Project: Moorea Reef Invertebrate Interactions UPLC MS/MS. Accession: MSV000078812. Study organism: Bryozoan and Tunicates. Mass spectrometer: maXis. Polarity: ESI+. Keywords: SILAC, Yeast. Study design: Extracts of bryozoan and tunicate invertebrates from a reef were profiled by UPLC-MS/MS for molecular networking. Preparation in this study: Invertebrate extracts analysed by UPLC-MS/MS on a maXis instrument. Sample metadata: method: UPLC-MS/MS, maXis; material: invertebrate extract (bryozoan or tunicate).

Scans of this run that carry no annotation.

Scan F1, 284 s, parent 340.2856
m/z (Th),Abundance
340.2847,100
290.9058,43
283.9762,38
281.1177,40
276.9051,34
270.9633,35
270.8913,32
266.1394,36
265.2673,39
251.1108,37
250.9343,36
242.9178,31
234.2272,40
227.1375,39
215.1741,37
211.1494,42
206.0305,31
194.1036,31
186.1508,45
181.0867,30
168.0907,30
109.0998,30

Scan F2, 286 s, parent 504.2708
m/z (Th),Abundance
502.3158,78
486.3272,83
474.5349,81
457.0220,69
432.6931,81
406.2345,100
403.3094,64
376.8986,72
360.8554,83
359.0705,66
353.8267,93
352.0572,83
347.4004,66
345.8932,71
335.1688,72
324.2802,64
318.0248,66
285.1742,62
231.1207,97
184.0888,78
148.0048,62
87.0247,93

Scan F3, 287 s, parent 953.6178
m/z (Th),Abundance
905.0381,19
904.4398,16
858.3270,14
837.5697,22
812.1504,18
801.1688,19
777.6263,28
724.7996,14
507.3133,21
492.2270,15
490.3086,25
489.2971,100
488.2959,89
488.1492,22
486.7747,25
467.3139,24
466.3599,19
445.6977,26
430.3421,14
255.7400,19
199.0675,21
104.1303,28

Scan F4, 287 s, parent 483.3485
m/z (Th),Abundance
414.2877,32
412.2896,54
392.8333,31
362.8720,30
350.8810,27
340.8733,27
338.2528,100
337.2512,47
322.8419,30
319.2357,59
316.8518,26
293.2343,27
265.2253,31
253.1954,27
251.1740,27
225.1605,27
223.1446,27
219.1398,34
211.0050,26
189.0248,35
131.0433,38
109.0666,29

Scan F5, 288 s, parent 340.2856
m/z (Th),Abundance
318.7099,67
310.9075,79
305.0227,84
297.8883,76
296.9107,74
293.0336,64
275.1211,69
269.9235,86
257.0618,64
233.1481,64
232.9265,64
215.1160,90
201.8046,74
197.0159,66
149.1055,86
149.0229,83
140.0643,79
137.0463,69
124.9970,100
121.0942,67
121.0614,78
100.1068,72

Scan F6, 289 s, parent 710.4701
m/z (Th),Abundance
630.4706,9
520.1978,8
516.1457,9
510.0186,9
452.8395,7
438.1995,22
437.2409,12
437.1923,100
421.3661,8
414.8347,8
414.2718,9
401.2114,8
309.3139,9
305.7596,9
287.1360,8
287.0618,8
245.1335,8
233.1114,8
220.9397,9
201.0904,8
160.1140,9
83.9137,9

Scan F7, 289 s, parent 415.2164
m/z (Th),Abundance
412.3712,30
412.3365,26
396.3499,25
373.0282,32
371.8766,30
349.0496,25
340.1505,28
319.3708,25
318.9337,35
310.9124,28
298.1183,35
286.2570,27
237.1007,25
228.1821,29
177.0838,27
166.9222,28
138.0517,26
135.0772,30
121.1033,26
120.0895,27
119.0841,100
111.0426,28

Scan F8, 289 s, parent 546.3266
m/z (Th),Abundance
530.3240,46
528.3011,38
528.2537,24
469.3674,33
455.7774,32
438.1885,27
425.4834,40
424.2657,33
416.8383,28
402.8624,25
358.1479,35
340.2496,23
213.1660,25
197.1332,30
185.0752,23
184.0712,84
168.0785,100
150.0692,26
141.9606,23
104.1092,31
78.8703,28
49.9539,32

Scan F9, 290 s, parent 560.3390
m/z (Th),Abundance
560.3424,12
546.3123,18
542.9973,13
528.3359,12
487.4116,12
460.2383,12
436.8114,12
409.9836,14
385.0201,12
366.1342,19
297.9261,13
295.0220,15
288.9284,12
288.1176,14
258.1153,22
220.9279,12
209.1630,12
184.0727,100
182.0974,12
162.0299,15
136.8694,15
104.1095,32

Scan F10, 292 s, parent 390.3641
m/z (Th),Abundance
371.1903,32
360.2400,28
354.1092,33
337.9202,29
328.3208,100
320.9188,38
318.8981,34
312.8675,29
310.8409,36
309.8878,32
303.3091,28
299.9929,28
296.8696,39
295.0663,28
284.3018,38
283.8626,30
266.2793,36
261.1149,27
253.1164,33
230.1392,26
195.1055,30
169.1006,32

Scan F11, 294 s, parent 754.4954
m/z (Th),Abundance
646.7859,14
633.8363,17
612.9796,14
575.3430,12
569.8080,14
560.2814,17
551.2786,17
549.1185,20
529.2554,14
484.8638,14
438.1886,12
437.2606,14
437.1958,13
400.1246,12
375.9420,12
366.2979,14
365.3051,14
361.2715,16
340.2803,100
336.1968,15
147.0507,21
132.9928,16

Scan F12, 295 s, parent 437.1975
m/z (Th),Abundance
437.1923,100
396.8292,13
356.9671,12
348.0349,17
342.3956,11
339.8792,13
337.9642,14
336.8718,11
329.9028,14
324.2909,17
319.2180,19
315.9394,10
303.1153,16
291.1912,15
275.8573,11
264.0511,11
258.0099,11
238.7974,12
221.2325,13
184.0701,11
154.9839,15
99.0806,11

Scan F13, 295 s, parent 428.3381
m/z (Th),Abundance
428.3338,100
401.8691,20
368.8757,20
368.3716,30
363.3878,23
356.8848,21
351.8784,26
351.3749,23
341.2814,23
338.9119,27
333.8668,23
322.2136,20
321.3751,24
318.0605,22
312.1187,20
296.2531,19
271.0357,22
261.0635,19
260.1581,21
184.0674,22
119.0825,22
108.0472,20

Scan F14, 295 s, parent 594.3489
m/z (Th),Abundance
591.3587,20
578.4481,19
576.3339,19
537.2332,23
512.3841,18
434.8724,15
428.8790,20
380.9604,18
371.2441,17
307.2221,18
280.1719,19
230.2449,16
229.0934,20
186.0859,18
184.0711,100
183.8732,23
169.0774,16
168.0909,20
150.0713,16
146.8265,17
129.0611,17
104.1083,21

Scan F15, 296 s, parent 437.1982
m/z (Th),Abundance
437.1939,100
424.2741,9
418.8469,10
408.8610,12
395.8354,13
394.9732,9
392.8507,9
368.8949,10
360.8676,10
355.1432,9
341.8917,9
328.8452,11
320.1960,9
303.1153,9
302.9007,8
274.9365,12
252.9521,11
240.9785,9
188.1264,8
156.0033,12
149.1323,9
119.0869,11

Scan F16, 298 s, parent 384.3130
m/z (Th),Abundance
384.3086,100
382.2191,16
379.3470,17
354.3188,22
340.2936,13
331.2226,15
314.8901,16
305.2173,15
304.9081,22
300.8961,13
300.8133,12
298.9052,13
295.7329,16
255.1171,17
222.2483,14
204.0031,13
194.9082,13
186.0533,18
179.0878,16
165.0848,13
142.0507,19
98.9757,22

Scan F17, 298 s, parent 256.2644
m/z (Th),Abundance
256.2633,100
243.2375,39
237.9436,35
237.1221,36
235.0776,34
234.9392,41
230.9515,39
225.0711,34
216.9266,61
215.0635,28
212.9192,33
198.9343,31
195.9203,47
191.0209,28
181.0682,36
167.9156,28
135.0882,36
131.0434,37
124.9947,43
123.1184,39
110.9756,30
98.9737,39

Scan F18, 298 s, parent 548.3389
m/z (Th),Abundance
530.3162,22
438.2009,16
434.3622,17
403.2018,14
367.3072,13
365.8601,13
360.9727,16
293.1187,15
284.9326,15
272.2617,14
191.1584,13
185.0914,14
184.0716,32
170.8224,15
168.0770,100
166.0599,15
155.0879,14
150.0676,14
133.9762,15
104.1081,14
102.0926,18
50.9882,18

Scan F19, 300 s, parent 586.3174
m/z (Th),Abundance
529.2510,17
528.2322,22
527.2391,63
479.7664,10
459.2406,11
437.1905,10
417.8177,10
404.2435,28
403.2468,100
398.4872,13
395.4478,12
394.2581,9
385.2349,11
374.3394,13
347.2149,21
304.2765,11
252.1426,11
238.1402,10
192.0560,11
184.1106,9
184.0734,16
176.9993,10

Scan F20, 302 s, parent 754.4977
m/z (Th),Abundance
701.3738,9
622.6848,9
593.7947,9
550.8263,8
546.9819,8
528.1172,10
496.2650,10
441.1961,10
439.1930,10
438.2349,9
437.1947,24
375.2793,8
365.3017,10
342.2804,10
341.2858,23
340.2792,100
327.8436,11
306.0662,9
261.1635,9
195.0918,9
150.9670,9
123.1142,11

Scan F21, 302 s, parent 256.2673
m/z (Th),Abundance
252.9460,61
252.2632,54
240.2614,76
236.9528,100
236.9004,61
235.9493,48
234.9454,72
230.9398,46
217.9368,80
216.9370,55
212.9166,56
211.0517,48
203.9466,47
183.0329,49
177.0391,66
163.0673,66
157.0186,49
156.0432,59
149.1349,55
113.0767,44
109.0980,45
87.8916,45

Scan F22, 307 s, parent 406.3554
m/z (Th),Abundance
368.8712,16
346.8479,15
344.3173,50
343.8208,14
332.8929,15
321.0965,14
301.2909,21
300.2869,100
296.2605,29
284.8651,16
281.1277,18
254.8785,17
240.2314,15
221.9664,19
217.1596,15
212.2337,17
210.9817,17
199.1515,16
161.0362,16
146.1140,28
140.9574,14
132.1027,16

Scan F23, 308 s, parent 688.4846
m/z (Th),Abundance
629.1027,12
613.4174,14
567.2988,12
547.1763,12
468.3336,12
466.0508,17
421.4190,12
419.2423,11
413.2601,20
389.1287,12
368.3078,27
297.2500,11
296.2482,16
288.9147,13
276.8326,11
275.2775,40
274.2748,100
250.1097,11
234.7300,11
159.0863,11
156.1398,16
104.1080,13

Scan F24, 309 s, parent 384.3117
m/z (Th),Abundance
384.3072,100
379.7500,4
368.9177,4
367.6810,5
367.3454,4
365.8640,5
342.9589,4
341.2409,4
330.9946,4
328.8884,4
327.8756,5
311.1215,4
309.2789,4
301.1239,5
300.2927,5
293.3061,4
282.8817,4
239.2555,4
193.1352,5
177.9531,4
137.0650,5
56.9457,5

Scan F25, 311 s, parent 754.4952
m/z (Th),Abundance
751.4835,5
666.9365,5
599.2498,5
556.7845,5
497.8701,6
438.1996,6
437.1896,21
392.2901,5
341.2828,30
341.2412,7
340.8188,5
340.2803,100
308.0910,8
307.0620,5
303.2159,6
285.1814,5
274.8839,5
268.9835,6
220.0362,5
177.0347,6
134.0823,6
125.0950,8

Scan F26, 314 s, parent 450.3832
m/z (Th),Abundance
450.3773,79
420.8274,9
414.8672,10
388.3407,12
388.3093,10
371.0717,10
357.9147,10
353.0547,9
345.3161,38
344.3149,100
341.8585,12
333.9504,9
330.8825,10
232.9144,9
229.0152,10
212.9570,10
192.1690,9
191.1749,9
191.1447,12
167.0379,9
141.0592,9
95.0501,12

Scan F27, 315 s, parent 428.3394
m/z (Th),Abundance
428.3332,100
411.6806,5
370.8990,5
367.8257,5
364.2032,5
363.1942,6
359.8793,6
350.8454,5
334.8558,5
331.2079,6
329.0757,5
311.1809,5
305.0712,6
300.2753,5
239.1815,5
198.8430,5
194.9054,5
193.1268,5
173.7986,5
168.1733,5
161.0187,5
115.0754,6

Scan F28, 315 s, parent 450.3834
m/z (Th),Abundance
450.3820,77
441.2704,34
438.8463,34
429.1423,33
412.8807,28
404.8447,24
390.8529,24
384.1539,24
376.3158,27
370.8889,37
367.3871,26
350.8864,25
348.2832,27
344.8989,24
344.3108,100
301.2859,33
300.3005,53
258.2142,24
247.1960,28
238.0816,27
200.2085,25
176.1427,25

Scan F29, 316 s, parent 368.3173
m/z (Th),Abundance
368.3141,100
350.2977,19
335.2487,20
323.2671,31
321.1500,19
297.0954,20
296.0302,22
245.0708,20
233.8986,33
211.1233,21
182.0193,18
175.1883,23
172.9709,18
166.0571,20
164.9185,20
149.0276,22
136.0839,18
123.1293,27
121.1028,23
116.0546,23
110.0700,22
100.0470,24

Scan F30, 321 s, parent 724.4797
m/z (Th),Abundance
703.9194,9
664.7546,8
616.7869,8
614.8964,8
567.2611,9
439.1939,20
438.1924,54
437.1933,100
434.7023,9
434.2835,7
421.3620,8
399.2060,10
365.1833,10
363.1754,8
345.6752,9
328.0953,8
287.1090,8
262.3247,12
251.1395,8
207.0341,8
195.0082,12
100.0511,9

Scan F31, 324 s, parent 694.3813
m/z (Th),Abundance
694.3789,100
676.3627,36
580.3828,32
577.3145,45
560.3381,29
454.1604,50
449.8102,29
436.1968,36
425.8859,34
400.0493,30
397.8484,32
355.1272,31
337.1104,34
331.9364,29
310.2348,30
286.1073,55
251.1271,29
199.0678,31
187.0886,32
153.0291,34
105.0662,32
100.0505,60

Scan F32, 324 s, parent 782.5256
m/z (Th),Abundance
701.7422,10
648.7301,11
604.7447,10
588.2917,9
567.7259,9
439.2095,12
438.1954,13
437.1950,35
395.1355,13
370.3214,11
369.3108,16
368.3603,12
368.3099,100
351.7742,9
341.0097,13
308.2586,14
291.2831,9
288.3069,11
237.8733,11
216.2701,14
184.0715,11
164.0083,11

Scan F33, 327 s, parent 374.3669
m/z (Th),Abundance
374.3617,50
371.8768,19
357.8734,21
355.8783,20
354.8792,35
331.2301,23
324.3168,19
314.3323,21
312.3238,100
300.2894,21
291.9011,30
271.8190,20
267.7225,20
254.2412,22
231.9927,26
225.9763,20
223.0112,20
194.9084,20
169.0126,24
115.0585,20
109.0647,25
99.0787,21

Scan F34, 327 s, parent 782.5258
m/z (Th),Abundance
634.7482,8
617.7409,7
545.7820,7
488.2729,7
479.3178,7
437.1972,27
373.2435,7
370.3204,7
369.3120,25
368.3105,100
367.4485,7
366.1953,7
329.7151,7
319.7620,7
288.7257,10
215.1453,7
212.7772,10
205.9196,8
205.0984,9
199.1042,8
184.0728,7
104.1081,10

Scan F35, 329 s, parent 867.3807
m/z (Th),Abundance
750.6099,11
743.6836,15
735.2355,19
729.6266,24
664.6411,21
587.3021,16
557.5486,28
491.2785,18
461.1813,14
455.2208,22
455.1651,30
454.1721,29
453.2708,21
453.1625,100
448.9788,21
438.1903,12
437.2002,24
375.8990,17
310.2517,15
163.0593,21
119.0802,15
104.1039,20

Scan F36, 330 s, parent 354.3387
m/z (Th),Abundance
338.2600,75
335.9411,98
295.9243,78
282.0991,64
277.9056,97
273.1614,81
258.9369,72
243.1691,70
239.2461,88
233.0993,62
230.9349,70
223.1504,78
222.9071,61
166.1213,70
139.0747,69
136.9251,75
123.1161,75
106.0919,89
105.0660,78
88.0761,81
86.0237,100
85.1020,72

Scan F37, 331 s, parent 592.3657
m/z (Th),Abundance
558.8268,18
558.7140,23
514.8085,20
488.3380,20
484.0008,20
450.8097,19
428.1621,25
393.3063,24
391.2815,18
359.1571,19
337.3315,19
335.2598,25
331.2115,19
324.2872,21
281.0278,20
258.1118,25
226.9457,21
185.0751,33
184.0724,100
149.0641,19
119.0824,25
104.1080,19

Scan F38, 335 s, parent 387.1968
m/z (Th),Abundance
382.9317,11
360.8714,10
328.3206,100
328.0571,12
326.2144,13
307.1564,10
284.2936,39
240.2661,14
237.1195,10
214.1578,12
195.9764,13
193.0240,12
175.0441,10
175.0163,18
172.9191,10
169.0363,10
159.9608,11
158.0197,13
146.1181,18
132.0999,18
102.0948,10
98.9858,14

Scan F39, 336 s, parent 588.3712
m/z (Th),Abundance
551.1396,30
525.2551,30
500.7329,32
490.5927,37
468.1111,42
447.9988,33
437.1895,43
436.4425,35
420.8242,32
413.1440,33
369.2701,35
340.2797,30
324.2811,33
312.3408,29
256.2722,31
233.0758,46
197.1867,39
196.0646,33
184.0714,100
153.0884,52
136.0078,35
104.1048,31

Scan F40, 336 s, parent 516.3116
m/z (Th),Abundance
466.3269,22
465.8203,18
457.2325,42
456.1819,18
454.7811,22
452.9379,18
426.8434,20
410.4720,29
407.8891,20
383.8043,20
379.3634,20
337.1244,22
336.0443,22
335.2718,24
257.9657,24
220.9431,23
216.1651,19
195.0004,19
185.0757,22
184.0714,100
146.9805,39
104.1090,52

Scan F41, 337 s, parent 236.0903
m/z (Th),Abundance
220.1159,52
218.9401,60
216.9464,48
200.9412,47
198.9136,47
194.9554,55
192.1003,58
181.0604,47
180.1089,55
171.0853,71
161.0973,49
156.9738,45
148.0511,69
135.0795,100
133.0631,56
128.9821,55
124.9860,48
122.9730,55
121.0625,46
112.9921,45
110.9757,52
98.9778,64

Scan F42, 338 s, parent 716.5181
m/z (Th),Abundance
618.2458,5
560.5033,5
548.6392,6
537.9717,6
440.8369,6
438.2000,7
437.1896,33
408.1981,6
398.3089,6
367.1325,6
305.1775,8
303.3594,6
303.3079,31
302.3050,100
281.2686,6
244.2285,6
221.9848,5
212.0526,6
190.8261,6
112.9963,7
112.0953,5
106.9523,6

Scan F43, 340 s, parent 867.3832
m/z (Th),Abundance
653.8870,3
521.1622,4
521.1353,4
456.4252,4
456.1823,4
455.3729,5
455.3300,9
455.1688,11
454.3267,18
454.2391,8
454.1711,23
453.7361,4
453.1653,100
452.3098,5
452.2652,5
439.2013,4
437.1874,9
434.6859,4
434.2698,4
322.6779,4
228.1281,4
223.9626,4

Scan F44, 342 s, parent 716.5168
m/z (Th),Abundance
714.4450,10
521.4742,10
515.1122,11
474.3150,11
460.8750,17
438.1933,10
437.2004,14
370.3178,9
369.3155,25
368.3138,100
367.7311,9
347.1898,10
326.0204,10
325.2923,10
310.1615,13
303.3074,20
302.3057,56
300.1484,10
294.2167,10
257.2568,10
216.0772,13
174.0534,12

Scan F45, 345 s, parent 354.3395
m/z (Th),Abundance
354.3372,100
340.0995,14
339.3500,14
338.9012,14
336.3240,30
312.1506,15
288.9422,17
288.9185,16
274.9004,17
257.0430,16
244.1227,14
214.9121,15
209.9406,16
209.1230,19
199.0678,15
194.9155,22
161.9541,14
154.8281,16
132.0564,13
106.0862,16
103.0879,18
102.0907,14

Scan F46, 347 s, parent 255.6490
m/z (Th),Abundance
253.1103,48
252.9440,100
248.9381,61
240.2665,69
235.9660,52
234.9478,72
219.1754,52
217.9360,49
216.9433,93
212.0380,55
200.9326,72
199.0649,59
198.9780,55
184.0729,63
183.9973,65
177.8497,65
168.0704,72
162.0047,52
150.0665,63
140.0359,49
122.0021,49
104.1041,48

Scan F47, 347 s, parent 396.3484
m/z (Th),Abundance
394.3410,36
390.9319,43
379.2968,39
354.9071,43
349.2308,37
338.3361,100
336.8645,39
336.3254,51
334.2995,36
329.8740,37
294.2744,37
288.9488,46
279.2140,52
279.1276,42
221.1734,40
166.9274,39
149.0983,42
149.0206,41
136.9296,40
110.0703,41
107.0728,50
74.0175,44

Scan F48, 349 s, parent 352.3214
m/z (Th),Abundance
336.3260,100
335.2608,30
319.8937,30
310.3365,33
290.9064,30
287.0519,40
283.0190,47
282.9053,51
265.2484,30
226.7454,36
204.9589,40
188.1047,28
174.9913,30
168.0781,36
167.9209,39
160.9155,29
155.0880,33
153.0981,32
150.0665,27
129.1041,31
117.0684,47
110.0223,27

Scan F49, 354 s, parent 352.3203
m/z (Th),Abundance
338.3479,50
336.3181,81
327.8613,51
296.9383,52
282.1664,53
276.9023,48
220.8777,49
184.1943,55
184.0694,100
182.0948,69
181.7809,61
174.9439,64
169.0542,68
149.0983,49
130.0279,59
118.9242,57
111.0846,50
109.0959,50
106.0859,49
98.9718,45
91.9138,62
91.0615,67

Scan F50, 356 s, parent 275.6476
m/z (Th),Abundance
268.9737,65
255.9345,69
239.1389,81
234.9472,100
222.1596,71
198.9286,73
193.9738,61
191.8109,62
184.0725,98
181.0275,76
172.9508,62
169.0388,61
166.0703,67
159.1166,70
152.9529,98
149.0085,62
146.9544,71
144.9313,62
135.1161,61
124.9904,61
123.0479,73
113.0085,62

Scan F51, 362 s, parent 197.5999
m/z (Th),Abundance
194.9910,23
186.0968,27
177.0892,24
176.9802,48
176.0215,22
174.9734,77
172.0908,21
168.0804,23
165.0771,21
158.9685,26
156.9633,100
140.9557,29
139.9616,22
139.0608,24
138.9508,21
137.9513,19
135.0629,19
122.9927,21
116.1169,19
109.0709,23
106.9892,36
102.0947,23

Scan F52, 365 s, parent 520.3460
m/z (Th),Abundance
518.3322,13
506.7195,10
482.2846,9
481.2260,10
460.2520,23
459.2458,52
339.2791,10
334.0858,10
313.2743,41
296.8226,9
284.0646,10
196.0674,14
195.0394,8
186.0835,11
185.0697,18
184.0748,100
146.9838,17
132.1024,8
124.9978,10
123.0791,11
102.0889,9
74.9739,11

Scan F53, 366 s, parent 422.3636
m/z (Th),Abundance
422.3586,100
420.4614,7
420.4087,6
420.3431,18
398.8853,6
378.3377,6
365.4315,6
364.1968,6
345.1956,6
343.1882,7
332.1835,6
313.3253,8
311.2346,5
295.2209,8
256.2914,6
254.1022,6
246.1285,8
235.1331,6
161.1354,7
147.1210,7
126.0290,6
115.0864,7

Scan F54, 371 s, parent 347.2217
m/z (Th),Abundance
319.2191,28
299.3142,50
298.3105,100
297.1792,23
290.8869,32
263.8872,24
227.2585,26
192.9576,25
189.1296,24
179.0725,22
179.0139,25
177.9617,24
175.0734,21
154.9387,24
143.0367,25
122.0785,25
120.0769,21
118.0845,23
107.0472,22
104.1044,23
98.9840,22
88.0410,29

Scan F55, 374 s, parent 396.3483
m/z (Th),Abundance
396.3436,100
353.0258,3
350.8132,3
349.1982,3
338.3418,26
338.0383,3
336.3359,3
331.0716,3
316.2727,3
316.0463,3
299.0954,3
296.2906,2
249.1458,3
249.0391,2
199.0037,3
197.9921,2
184.0760,3
126.0514,3
102.0909,3
101.9503,3
97.0993,3
93.0655,3

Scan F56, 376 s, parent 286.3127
m/z (Th),Abundance
269.9144,32
256.2596,44
254.0293,32
239.9458,31
220.9610,41
216.9789,31
202.9766,42
198.9727,31
188.9817,32
180.0237,34
164.9626,32
160.0616,31
154.9414,80
149.0233,31
146.9505,36
136.9312,100
120.9326,37
116.1150,33
112.9896,77
105.0684,31
104.1069,67
98.9760,32

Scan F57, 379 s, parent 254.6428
m/z (Th),Abundance
253.0536,49
246.0253,34
234.9478,58
230.9308,33
229.0245,37
225.9945,39
217.9407,45
216.9359,100
215.2185,33
210.9651,51
198.9252,37
196.9074,53
188.0203,38
187.0833,42
184.9646,42
175.1783,49
166.0551,36
165.0519,44
153.0219,43
149.0426,37
140.0431,33
123.0855,30

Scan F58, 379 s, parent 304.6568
m/z (Th),Abundance
300.2277,21
298.0734,23
273.0011,22
266.1208,27
264.0515,21
240.0947,29
225.0775,21
220.8100,26
220.0924,22
214.1112,26
210.9693,43
205.0759,22
187.9167,28
184.0726,100
162.9513,21
159.0571,28
158.0397,32
155.0213,23
152.8694,22
112.9894,21
108.8614,23
104.1072,21

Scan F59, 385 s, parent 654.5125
m/z (Th),Abundance
613.2813,8
611.3029,9
553.3038,8
512.3177,7
497.7688,8
487.0001,7
437.3115,8
417.2374,15
382.4145,7
380.3417,10
379.3983,8
379.3366,26
378.3353,100
324.0305,7
263.2282,8
247.7600,9
184.0975,12
157.9548,7
140.0479,7
121.0967,10
119.0850,7
104.1205,8

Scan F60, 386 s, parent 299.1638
m/z (Th),Abundance
277.9698,29
269.9211,27
241.0008,27
237.0402,30
222.1186,38
214.9155,62
207.0605,28
198.9616,41
184.0753,49
180.9564,33
179.9892,34
166.0656,29
162.9482,31
146.9509,27
136.9327,36
124.9952,26
123.0901,26
119.1068,26
118.9218,52
118.8768,37
104.1070,100
95.0969,27

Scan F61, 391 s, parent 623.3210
m/z (Th),Abundance
623.3201,85
605.3062,35
537.1788,22
516.7433,25
496.2210,21
461.2541,37
443.2691,24
408.7369,22
381.2907,26
358.6720,21
341.3010,25
326.0420,21
284.0251,30
283.0177,100
265.0087,39
249.0168,21
216.1211,23
203.0494,33
184.0719,39
168.0087,22
163.1436,23
163.0979,23

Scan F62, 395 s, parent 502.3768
m/z (Th),Abundance
502.3738,67
461.2672,10
446.2721,9
400.8382,10
365.3026,15
334.3076,9
298.3163,13
296.1752,9
295.0843,12
251.0456,11
250.2175,9
240.0260,10
236.1468,10
201.2009,28
200.1999,100
196.9691,11
168.0869,10
155.0141,9
140.0456,10
128.8333,12
104.1064,9
102.0889,8

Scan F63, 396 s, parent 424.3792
m/z (Th),Abundance
424.3734,100
422.3609,13
408.8975,10
392.8064,13
389.3765,15
331.3787,13
316.9055,10
307.1004,13
294.1518,10
280.1788,12
269.7376,10
269.1630,10
255.1174,10
250.9394,11
211.0545,18
200.9609,13
182.1110,10
180.9534,10
171.1087,10
164.0567,12
139.1524,13
113.0534,10
